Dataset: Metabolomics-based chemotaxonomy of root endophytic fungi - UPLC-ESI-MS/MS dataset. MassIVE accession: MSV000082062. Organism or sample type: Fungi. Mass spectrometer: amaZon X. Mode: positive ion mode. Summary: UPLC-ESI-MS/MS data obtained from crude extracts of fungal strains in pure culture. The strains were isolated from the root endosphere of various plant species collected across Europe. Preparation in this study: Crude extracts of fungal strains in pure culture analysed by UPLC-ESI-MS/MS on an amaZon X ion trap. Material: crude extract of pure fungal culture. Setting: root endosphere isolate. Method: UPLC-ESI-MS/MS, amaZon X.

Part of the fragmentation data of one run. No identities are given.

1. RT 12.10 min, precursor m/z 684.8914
282.2285; 2
401.2092; 2
506.1469; 2
544.4089; 3
630.5625; 2
631.3967; 2
638.9285; 3
648.4284; 5
648.6104; 4
649.5813; 5
652.2405; 3
665.4636; 6
666.5876; 100
667.0595; 5
667.5896; 52
668.5163; 12

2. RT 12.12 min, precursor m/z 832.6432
306.0844; 23
315.0108; 24
410.0693; 23
411.1469; 21
419.0530; 27
430.1168; 22
482.0027; 21
519.1606; 42
524.4282; 22
533.4601; 21
552.2992; 30
559.2023; 25
564.2729; 40
565.1561; 39
576.3141; 27
585.1468; 25
601.7476; 33
671.2980; 30
675.3943; 27
703.4384; 21
715.5570; 24
716.4072; 24
732.4818; 30
741.1157; 22
749.4680; 20
761.2094; 22
779.3254; 29
786.2433; 21
797.4824; 23
798.5529; 32
812.6439; 21
813.5782; 100
814.3788; 95
814.5740; 53
815.5403; 88
816.5001; 21

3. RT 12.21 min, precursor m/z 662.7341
221.0321; 6
224.0067; 6
225.0054; 7
235.0512; 6
267.0723; 9
267.9933; 9
279.9765; 7
380.0829; 5
450.2047; 6
466.2639; 10
481.2053; 10
482.2574; 23
483.3130; 23
493.2260; 6
503.1598; 14
504.2990; 19
505.1991; 6
509.2777; 6
520.3774; 13
521.2460; 59
522.2683; 92
523.3614; 29
524.3855; 9
535.3068; 36
536.3174; 100
537.2833; 82
537.5023; 8
538.3124; 28
551.1429; 14
552.1277; 5
607.3455; 9
617.3967; 7
643.5110; 22
644.3834; 13
644.6061; 13
645.3989; 8

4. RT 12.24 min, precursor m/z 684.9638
244.0594; 3
282.1605; 5
343.1883; 3
352.9507; 3
459.0211; 3
515.1381; 3
630.6164; 3
631.4831; 2
648.5164; 7
649.6124; 2
654.3589; 2
665.3639; 3
666.5870; 100
667.6733; 37
668.5172; 15
669.3609; 8

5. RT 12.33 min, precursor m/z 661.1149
223.1544; 4
266.8671; 3
268.1415; 6
280.0279; 5
281.1816; 3
324.2084; 3
346.0472; 3
347.0632; 5
359.1093; 4
378.1869; 3
379.1496; 19
380.1345; 11
466.1679; 7
481.2253; 31
482.2639; 7
502.2186; 15
503.1173; 3
503.4414; 4
507.2623; 3
517.2672; 10
520.2666; 79
521.2874; 32
522.1189; 4
522.3638; 11
523.4236; 6
534.3766; 3
535.3153; 100
536.2905; 49
537.3197; 14
538.3250; 6
632.3770; 4
641.2483; 7
641.4850; 9
642.4617; 29
643.4894; 11
644.4612; 5

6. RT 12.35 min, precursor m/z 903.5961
343.0861; 16
366.1201; 13
367.0952; 26
367.9958; 17
377.1772; 14
463.1180; 100
464.0868; 42
548.1671; 18
558.2281; 24
590.2468; 28
593.1917; 15
616.3567; 19
621.4482; 53
622.3000; 20
623.3048; 25
625.4392; 15
701.5693; 16
737.5463; 13
743.5417; 14
761.2103; 19
771.5925; 21
787.6070; 14
814.5067; 12
832.1794; 15
845.3237; 13
856.6461; 14
860.5472; 13
867.5379; 20
869.4836; 13
873.4094; 20
883.6876; 21
884.3996; 53
884.5584; 22
885.5795; 69
886.5798; 54
887.4796; 15

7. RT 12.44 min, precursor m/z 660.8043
264.0164; 11
268.0969; 19
280.1933; 12
308.7729; 7
365.1467; 10
373.1525; 10
378.0973; 27
379.0793; 19
380.1120; 31
481.1428; 30
482.1568; 7
482.3895; 10
502.2299; 13
510.0846; 9
520.3246; 100
521.2131; 18
522.2755; 9
534.1724; 10
535.2622; 63
535.4260; 8
536.3326; 29
540.2408; 8
558.3348; 11
589.3781; 7
598.4187; 10
607.1472; 7
613.1492; 7
617.5231; 11
625.1790; 8
627.4332; 8
632.4620; 7
641.5054; 52
642.4120; 46
642.5855; 10
643.5145; 11
644.3599; 15

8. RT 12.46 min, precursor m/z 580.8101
184.0534; 12
188.9904; 11
204.8445; 15
226.8345; 11
251.9285; 11
254.0843; 18
264.1667; 20
268.9286; 9
279.1060; 25
280.0330; 12
280.8969; 10
296.0222; 10
300.1296; 17
301.8343; 11
327.0934; 17
342.1468; 10
346.9308; 18
353.9736; 17
413.0845; 10
423.2117; 14
433.0986; 13
458.9283; 8
490.1354; 85
518.0051; 13
519.1864; 11
532.1155; 11
533.2577; 15
534.1276; 85
535.3849; 10
536.4122; 14
544.6764; 12
561.2971; 54
562.4092; 100
563.4899; 36
564.2974; 43
564.5540; 11

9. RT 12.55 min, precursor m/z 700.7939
282.1265; 3
448.1263; 2
600.0919; 3
618.1835; 6
619.1414; 3
646.5342; 4
647.5720; 3
654.4351; 3
664.5336; 13
665.6037; 7
672.5040; 5
681.5697; 4
682.6161; 100
683.5419; 43
684.3093; 3
684.5785; 11

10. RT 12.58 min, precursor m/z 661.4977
260.0222; 20
266.8970; 19
293.0530; 20
297.1781; 16
324.9905; 20
335.9520; 27
362.0461; 20
367.0843; 17
380.1357; 38
389.0845; 17
405.1505; 21
481.2476; 31
489.0803; 26
491.3657; 16
495.0991; 42
502.2586; 18
520.3065; 59
522.2373; 17
535.2760; 100
536.2461; 15
537.3779; 26
551.0980; 75
578.1637; 20
599.4595; 25
607.3348; 54
611.1781; 15
619.1551; 17
619.4641; 15
620.2100; 14
625.6079; 23
632.6579; 17
642.4150; 72
642.8644; 42
643.5063; 63
644.4316; 35
645.3477; 18

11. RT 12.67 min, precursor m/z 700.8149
264.0135; 2
282.1248; 3
646.5878; 2
654.6093; 2
664.3081; 6
664.5922; 10
665.4951; 10
672.4198; 3
681.5621; 9
682.5673; 100
682.9213; 3
683.5577; 56
684.2238; 2
684.5863; 10

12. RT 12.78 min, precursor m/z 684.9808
282.1452; 6
283.1257; 3
630.5956; 3
648.5972; 14
649.5082; 3
666.5763; 100
667.6009; 45
668.6838; 10
